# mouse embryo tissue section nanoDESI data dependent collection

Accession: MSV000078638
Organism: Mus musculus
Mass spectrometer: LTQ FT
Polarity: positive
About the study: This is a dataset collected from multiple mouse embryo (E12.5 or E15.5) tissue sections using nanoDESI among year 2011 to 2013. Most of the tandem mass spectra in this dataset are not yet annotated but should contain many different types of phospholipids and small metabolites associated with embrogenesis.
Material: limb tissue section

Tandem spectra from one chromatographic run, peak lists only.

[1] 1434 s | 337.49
strong (>30%): 301.7790 196.2529 183.8757 137.1724 164.8460 183.2311 322.1719 156.9475 307.1694 223.1682
medium (5-30%): 109.1421 267.1398 227.0677 293.0880

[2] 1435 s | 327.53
strong (>30%): 251.0346
medium (5-30%): 174.9015 233.1566 215.0091 252.0859 309.3269 152.1285 229.0315 221.1221 136.9829 228.1163

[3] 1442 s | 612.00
strong (>30%): 355.1652 356.0655 357.2145
medium (5-30%): 371.2670 594.4035 268.0013 595.3763 267.0055 286.0382 250.1122 553.3467 373.0526 416.0172 575.6364

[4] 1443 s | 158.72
strong (>30%): 129.9341 81.9312
medium (5-30%): 53.9670 101.9910 141.1057
weak (<5%): 103.0840 131.0835

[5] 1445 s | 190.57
strong (>30%): 172.8251 131.1264 163.1601
medium (5-30%): 100.1060 134.1640 149.1515 120.1195 160.0883 162.2011

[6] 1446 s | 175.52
strong (>30%): 129.0520
medium (5-30%): 157.0319 158.0638 133.1010 147.0600 131.0720 119.0465 86.9048 143.0699

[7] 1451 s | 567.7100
strong (>30%): 378.0694 509.9521 508.6887 548.6370 549.6953 550.6293
medium (5-30%): 510.8795 551.3439 507.4303 541.4509 539.1489 481.2810 537.8956 377.0425

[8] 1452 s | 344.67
strong (>30%): 304.9118 326.1581 285.7505 327.2025
medium (5-30%): 298.0448 282.2732 299.1040 254.1480 317.1631 240.1064 301.1242 316.3348 270.3078 284.3329

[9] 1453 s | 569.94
strong (>30%): 541.2347 551.3745
medium (5-30%): 377.9644 523.1672 511.2488 550.7511 525.2410 542.1238 552.2589 509.1555 510.4917 495.2518 511.9960 497.3685

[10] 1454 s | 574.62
strong (>30%): 515.3403 555.5668 528.2418 546.1262 514.1786 529.2870 556.4741 557.4011 449.1838 530.1929 516.3275 547.2310
medium (5-30%): 527.4181 531.1713

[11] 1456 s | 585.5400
strong (>30%): 567.4738 566.4601 527.1703 526.2634 539.3441 538.2131 557.3653
medium (5-30%): 524.5186 541.4562 552.6830 525.2859 445.4561 457.4845 497.4698

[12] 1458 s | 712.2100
strong (>30%): 653.4545 693.6876 692.5732 695.9792 666.9315 703.3695 694.9703 321.2236 700.6167 702.6428 651.4031 688.8459 441.3581 595.4741

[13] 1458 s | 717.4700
strong (>30%): 657.4343 658.4088 659.4908
medium (5-30%): 656.7828 533.4845 698.7062 697.8859 699.6023 535.5646 534.5009 686.8712 435.4366 434.3546 655.6113

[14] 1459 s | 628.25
strong (>30%): 569.3479 503.4049 568.5907
medium (5-30%): 505.4680 609.2761 504.4750 570.3000 610.2334 445.3531 611.2460 511.1203 585.1838 583.0735 567.6879

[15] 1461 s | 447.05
strong (>30%): 430.0388 431.0358 429.1969
medium (5-30%): 343.1368 342.1547 418.3302 307.0931 419.1917 386.4452 167.0174 413.2002 417.6905
weak (<5%): 187.1412 367.7021

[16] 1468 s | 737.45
strong (>30%): 613.6160 677.3264
medium (5-30%): 678.7112 480.3770 612.6937 415.2617 693.4933 574.3370 718.2357 676.4750 614.7217 718.9940 452.3050 669.0255

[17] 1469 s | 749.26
strong (>30%): 625.5781 624.6109 690.1045 603.6155 705.4189
medium (5-30%): 690.8209 691.7628 731.4950 689.3042 732.7437 570.5170 704.1237 596.3894 707.6554

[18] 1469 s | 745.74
strong (>30%): 685.3342
medium (5-30%): 621.4977 686.4329 561.3681

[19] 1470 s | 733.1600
strong (>30%): 674.3228 675.3447 673.2895 691.6118
medium (5-30%): 617.8750 608.4431 609.5631 715.6322 550.5009 676.4019 690.4846 607.2299 672.4849 478.4609

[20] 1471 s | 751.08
strong (>30%): 627.6566 626.5802 625.5507
medium (5-30%): 691.4053 692.1946 732.6008 494.4689 706.2047 693.0714 707.7208 588.7027 614.9677 689.0905 638.1169

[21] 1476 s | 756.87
strong (>30%): 697.4569
medium (5-30%): 696.7921 573.5975 698.4140
weak (<5%): 551.6067

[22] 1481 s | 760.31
strong (>30%): 700.5078 701.4503
medium (5-30%): 699.7177 576.4674 741.7749 702.3625 635.4946 742.5502 577.5006 575.5023 717.5214 698.7805

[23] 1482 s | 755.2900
strong (>30%): 695.4531 696.4713
medium (5-30%): 571.5017 572.5118 631.5667

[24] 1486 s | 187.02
strong (>30%): 169.0800 155.0798
medium (5-30%): 170.1161 151.0952 145.0953 127.1472 131.0104 159.0411 141.1194
weak (<5%): 150.0591

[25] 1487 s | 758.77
strong (>30%): 698.4937 281.1150 699.4385
medium (5-30%): 697.7849 700.3367 633.5808 575.6290 574.5389 740.5209 325.3490 341.2120 714.6693 504.2057 429.1519

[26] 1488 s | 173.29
strong (>30%): 155.1406
medium (5-30%): 145.1482 137.0702 141.0752 156.1564 112.9892 138.1219 154.0828 95.0031
weak (<5%): 131.1279 82.9078 127.0240

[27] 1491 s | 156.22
strong (>30%): 111.9392 137.1239 128.9592
medium (5-30%): 109.1032 110.0909 96.9583 115.0723 139.1064 113.0425 119.0567 92.9616 121.1259 96.0776 73.0516

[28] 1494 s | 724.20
strong (>30%): 599.4399 600.5081
medium (5-30%): 577.5303 578.5739 441.4359 665.4623
weak (<5%): 664.4550

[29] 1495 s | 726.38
strong (>30%): 666.4955 601.5386 667.4971 602.5583
medium (5-30%): 543.6773 579.5215 542.5575 600.8019
weak (<5%): 599.4611

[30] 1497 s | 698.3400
strong (>30%): 573.5336 574.4948 639.4000 551.5805
medium (5-30%): 572.6825 638.5387 552.6144 415.4581 637.3071 515.4601 640.4028 653.2079
weak (<5%): 575.5417

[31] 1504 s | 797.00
strong (>30%): 737.4003 738.3344
medium (5-30%): 778.8640 506.9372 723.2532 439.8654 632.7854 579.1895 659.5115 446.2635
weak (<5%): 672.1488

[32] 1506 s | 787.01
strong (>30%): 726.4198 727.4648 728.3518
medium (5-30%): 664.0251 602.2545 768.4639 547.3403 602.9192 608.2538 580.4767 481.4202 514.2319 642.3145 610.2715

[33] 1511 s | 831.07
strong (>30%): 771.5051 770.7246 772.4390 647.5839
medium (5-30%): 646.6688 648.7123 545.1274 548.4972 786.7280
weak (<5%): 743.8096

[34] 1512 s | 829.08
strong (>30%): 769.4985 768.6478 770.4310
medium (5-30%): 645.6001 544.2777 741.6407 646.5881 545.2170 785.4650 767.6735 644.5275 524.2593 810.5132 548.4722

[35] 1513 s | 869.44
strong (>30%): 811.5734 756.6689 810.4027 809.3597 586.5024 757.6309 758.4240
medium (5-30%): 851.5892 584.3534 526.5800 463.3337 850.5214 687.3827 852.3143

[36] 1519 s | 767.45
strong (>30%): 707.4523 725.5457 485.3191 643.5430 708.4735 463.3942 642.4733
medium (5-30%): 709.4719 486.2832 465.3494 723.5664 510.4482 583.3616 748.3942

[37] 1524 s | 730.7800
strong (>30%): 670.4941
medium (5-30%): 669.7286 546.5583 671.3484 672.2061
weak (<5%): 686.6646 605.5234 687.4309

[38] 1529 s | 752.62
strong (>30%): 627.5310 693.4657 628.5646
medium (5-30%): 694.5610 569.4322 629.5586 605.5831 692.4192 606.6435 570.4679
weak (<5%): 443.2947

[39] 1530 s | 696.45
strong (>30%): 573.6068 571.4645
medium (5-30%): 572.4821 551.5731 549.6097 637.3561 415.3082 550.7366 638.3750

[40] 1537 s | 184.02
strong (>30%): 155.0298 125.0082
medium (5-30%): 126.8991 105.0263 123.0490
weak (<5%): 165.2000

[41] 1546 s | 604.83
strong (>30%): 529.2164 575.3262 576.3092 499.3126 530.2412 574.6976
medium (5-30%): 528.0993 531.2422 545.4197 431.2311 586.5479 585.5686 485.1884 430.1324

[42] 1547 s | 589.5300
strong (>30%): 570.7446 571.5398 529.2050 544.3983 542.3734
medium (5-30%): 560.2985 562.3052 531.3888 530.1298 514.2983 516.4664 561.2545 530.7336 557.4694

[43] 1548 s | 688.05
strong (>30%): 405.1215 629.4169 655.3730 627.4644
medium (5-30%): 628.6870 437.3062 505.5285 669.2032 642.2831 546.4114 656.4324 675.5845 651.3103 645.3306

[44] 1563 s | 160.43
strong (>30%): 143.0910 133.0605
medium (5-30%): 117.0032 115.0812 141.9486 131.9971 119.0468 105.0848 100.0740 103.0432
weak (<5%): 125.1502 104.0715

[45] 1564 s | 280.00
strong (>30%): 265.0757 221.0493 205.1792 104.0822
medium (5-30%): 149.0327 249.2353 201.2096 261.2402 222.8906 262.2037 235.1789 86.0474 248.0805
weak (<5%): 247.2329

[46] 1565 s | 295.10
strong (>30%): 220.1737 170.0552
medium (5-30%): 200.1639 178.0968 266.0948 165.0157 221.1093 199.0321 214.9405 176.0469 277.2086 157.0356 236.8181 286.3541

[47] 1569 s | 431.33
strong (>30%): 402.2117
medium (5-30%): 403.2124 326.1548 305.1343 358.1401

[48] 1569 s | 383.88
strong (>30%): 365.1633 366.0120 367.0659 287.1584 192.9396 325.2139 323.9852
medium (5-30%): 307.9222 321.3089 271.0930 203.1038 273.0459 356.4098 340.1426

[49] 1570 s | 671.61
strong (>30%): 613.3961 611.3213
medium (5-30%): 546.5092 489.4325 547.4381 612.4050 524.6058 487.3606 652.5103 548.5903 653.5468

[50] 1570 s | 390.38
strong (>30%): 264.2067
medium (5-30%): 371.2504 207.0481 332.3774 285.3413 266.1755 309.0883 271.0393 289.1141 331.3380 279.0853 347.2624 328.9481 151.1595

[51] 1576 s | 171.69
strong (>30%): 153.0167 137.0432
medium (5-30%): 155.0696 135.0748 124.9864 154.0578 111.0733 107.0887
weak (<5%): 96.9963 83.0022

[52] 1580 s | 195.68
strong (>30%): 177.1412
medium (5-30%): 89.0495 163.1015 132.9828 112.9069

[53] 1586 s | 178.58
strong (>30%): 161.1959 88.9679 89.8704 122.0998 150.0500
medium (5-30%): 105.0327 119.1056 121.0219 136.0144 151.0511 81.0368 149.1097 137.1220 60.9754

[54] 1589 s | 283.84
strong (>30%): 236.9882 158.0645 253.1319 255.0741 251.0578
medium (5-30%): 209.1014 238.0142 207.0961 125.9383 159.1140 265.2733 97.8676
weak (<5%): 223.0800 252.0250

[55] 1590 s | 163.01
strong (>30%): 107.0492 145.0850 88.9762 104.9276
medium (5-30%): 120.9985 117.0753 134.1064 100.9487
weak (<5%): 126.0544 146.1396 133.0957 81.0675

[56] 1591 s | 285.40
strong (>30%): 159.1676 158.0970 238.0459 240.1442 267.2043 239.0673 209.1505
medium (5-30%): 211.1727 257.2443 255.1548 268.1942 236.9963 160.1524 255.9948

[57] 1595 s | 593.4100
strong (>30%): 535.2999 532.7809 534.2061 465.4558 519.2262 546.3219 447.1112 467.8107 574.4629 342.3742
medium (5-30%): 554.8654 337.3347 522.7906 520.4054

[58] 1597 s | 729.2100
strong (>30%): 670.3988 669.4004
medium (5-30%): 546.5139 545.4737 700.2972 605.4576 701.2850 654.2365 624.1808
weak (<5%): 523.7676 524.7025 604.5214

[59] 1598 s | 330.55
strong (>30%): 206.1889 147.9938 253.0639 272.8531
medium (5-30%): 255.1586 313.2886 261.0993 177.0038 204.9862 273.7084 271.8654 301.3384 254.1099 311.2556

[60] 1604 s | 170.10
strong (>30%): 151.0738 152.1067 123.0799
medium (5-30%): 109.0115 88.0615 153.1081 127.0982 125.1209 110.9903 99.0360 142.0648 106.9129 113.0252 97.0067

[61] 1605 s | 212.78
strong (>30%): 177.2101 195.1427 130.0612 194.2037 109.0487
medium (5-30%): 94.9427 156.9146 143.1405 135.1178 129.0266 196.0547 150.0677 84.9855 184.1576

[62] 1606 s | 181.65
strong (>30%): 100.9078 138.0216 123.0847 102.9247 163.2136
medium (5-30%): 108.9300 134.9897 151.9424 113.1107 107.1365 120.8925 150.1825 111.0636
weak (<5%): 151.1091

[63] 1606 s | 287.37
strong (>30%): 229.0027 260.2635 215.2340
medium (5-30%): 226.9911 228.2484 170.1171 209.9113 231.2759 136.9946 268.2208 230.0685 176.1579 214.0543 186.9927

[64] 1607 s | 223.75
strong (>30%): 207.0358 177.0460
medium (5-30%): 205.1788 178.1214
weak (<5%): 187.1119 138.9990

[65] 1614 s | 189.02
strong (>30%): 171.0253
medium (5-30%): 161.1426 147.1548 171.9805 126.8457 144.9843 143.0844 170.0241 101.0355 124.0048 133.0665 119.0819 173.0406 99.0616

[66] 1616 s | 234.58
strong (>30%): 217.1358 179.1632 116.9488
medium (5-30%): 98.9865 101.0617 175.0152 109.0498 191.2399 161.1369 218.0749 82.9064 95.0949
weak (<5%): 163.0999

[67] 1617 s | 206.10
strong (>30%): 187.1172 179.0025 189.1407
medium (5-30%): 188.1664 149.0230 161.2112 145.1042 86.9806 177.0667 163.1428 147.0460 109.1019 123.0311 85.0756

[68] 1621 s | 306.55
strong (>30%): 277.1813 278.1912
medium (5-30%): 259.2377 260.2861
weak (<5%): 147.9561

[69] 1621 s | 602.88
strong (>30%): 574.2218 528.0916 498.3505
medium (5-30%): 482.3032 477.2603 544.3306 556.1328 530.0846 308.2207 305.1447 545.5400 585.4210 478.4016 541.5971

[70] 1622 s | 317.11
strong (>30%): 170.0502
medium (5-30%): 300.2251 299.2817 176.0278 228.2109 186.9794 259.1003 289.1884 260.0739 271.2115 226.2629 274.0313 185.8886 283.7050

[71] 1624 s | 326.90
strong (>30%): 294.0456 283.1240 181.0628 268.2914 295.1006
medium (5-30%): 214.1758 309.2513 282.1130 280.2045 280.9924 245.9947 170.0988 252.1675 310.2208

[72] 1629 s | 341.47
strong (>30%): 325.0595
medium (5-30%): 228.9858 117.0196 323.3070 325.9852 227.2238 98.9518 285.2784 211.0553 153.0114 102.0890 183.0758
weak (<5%): 214.9523 159.1519

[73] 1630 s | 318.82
strong (>30%): 260.9936 291.1887 301.9244 301.1116 278.0048
medium (5-30%): 307.2387 292.1802 193.1117 259.9209 264.2424 172.1424 177.1313 223.2534 204.0377

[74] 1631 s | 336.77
strong (>30%): 308.0751 319.2356 247.1711 306.1949 305.2209 279.3386
medium (5-30%): 293.3113 268.8060 303.2491 138.0299 218.8288 320.0660 199.8060 244.9765

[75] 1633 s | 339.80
strong (>30%): 321.8039 325.0748
medium (5-30%): 282.0349 281.0555 192.1704 256.1000 296.2087 324.1038 326.1450 186.9854 169.8607 295.1688 200.9590 132.8608

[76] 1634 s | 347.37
strong (>30%): 199.9553 163.9421 289.0780 329.3112 277.0109
medium (5-30%): 221.1030 214.1621 287.2475 319.3154 303.2803 201.0379 288.1572 222.1611 301.3432

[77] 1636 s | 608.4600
strong (>30%): 549.4681 589.5031 590.5127 548.4207 576.4717 564.2368 547.5826
medium (5-30%): 561.5527 534.5660 491.3359 591.4174 565.5654 563.3451 475.4272

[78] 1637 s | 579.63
strong (>30%): 560.4384 561.5206 519.1027 516.8700 521.2795 461.2893 562.4521 439.7326 517.4941
medium (5-30%): 533.6058 547.4699 532.2639 535.1202 537.4008

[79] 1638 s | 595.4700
strong (>30%): 535.3331 578.3428 551.3176 552.4714 577.4164 549.4292 468.8087 478.9648 476.9429
medium (5-30%): 553.4738 471.4568 536.4938 540.5034 463.0900

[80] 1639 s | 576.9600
strong (>30%): 517.3856 518.3062 265.3163 530.2808 519.1622 465.4536
medium (5-30%): 516.3439 239.2102 508.4700 503.0801 558.5407 531.4390 321.2339 502.3095

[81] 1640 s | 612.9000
strong (>30%): 489.5055
medium (5-30%): 553.3097 555.8915 552.0725 555.0513 554.1863 593.6205 487.7017 495.9574 551.3746 569.5771 594.4688 466.2482 497.6014

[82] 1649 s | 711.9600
strong (>30%): 587.7046 683.0648
medium (5-30%): 588.6539 653.3562 217.0218 703.4473 695.5430 481.5211 586.1246 667.6144 650.3213 433.7099

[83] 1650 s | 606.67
strong (>30%): 548.2315 560.2294 587.1509 546.4741 561.1093 547.3064 545.5995 265.3073 589.1232 519.6135 490.9773 490.0331 495.2686
medium (5-30%): 488.1451

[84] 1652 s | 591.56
strong (>30%): 531.3098 544.4592 545.9436 564.1989 562.1940 533.2798 573.6003 549.1400 518.2211 547.9354 574.7070 560.3970 517.4460 467.1791

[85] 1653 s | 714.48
strong (>30%): 655.3853 656.4254 654.4932 431.3635
medium (5-30%): 696.7250 430.3351 531.6058 695.8221 432.3937 697.6418 699.8591 645.7854 686.4281 573.8252

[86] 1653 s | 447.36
strong (>30%): 419.2832 418.2042 389.3374 429.3806 402.3153 403.3077 430.3776 163.0292 375.3872 344.2790 305.2329 428.3297
medium (5-30%): 388.6843 306.2299

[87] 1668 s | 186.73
strong (>30%): 169.1534
medium (5-30%): 151.0022 155.1225
weak (<5%): 145.1924

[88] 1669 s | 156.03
strong (>30%): 136.9892 112.0560 109.0159
medium (5-30%): 119.0337 138.1141 97.0054 95.0726 126.9579 93.0569 98.9584 110.0314 113.0548 74.0221 127.9783

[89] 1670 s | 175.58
strong (>30%): 129.0146 117.1292 133.9255
medium (5-30%): 158.1197 60.0592 131.1746 157.1295 147.9804 133.1160
weak (<5%): 87.0798

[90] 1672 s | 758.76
strong (>30%): 698.4957 699.5469
medium (5-30%): 697.6904 574.5491 700.4471 575.5367 739.7312 633.5824

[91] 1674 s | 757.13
strong (>30%): 697.4545 696.5917
medium (5-30%): 573.4296 632.5333 631.4879 572.3643
weak (<5%): 695.6559 698.3832
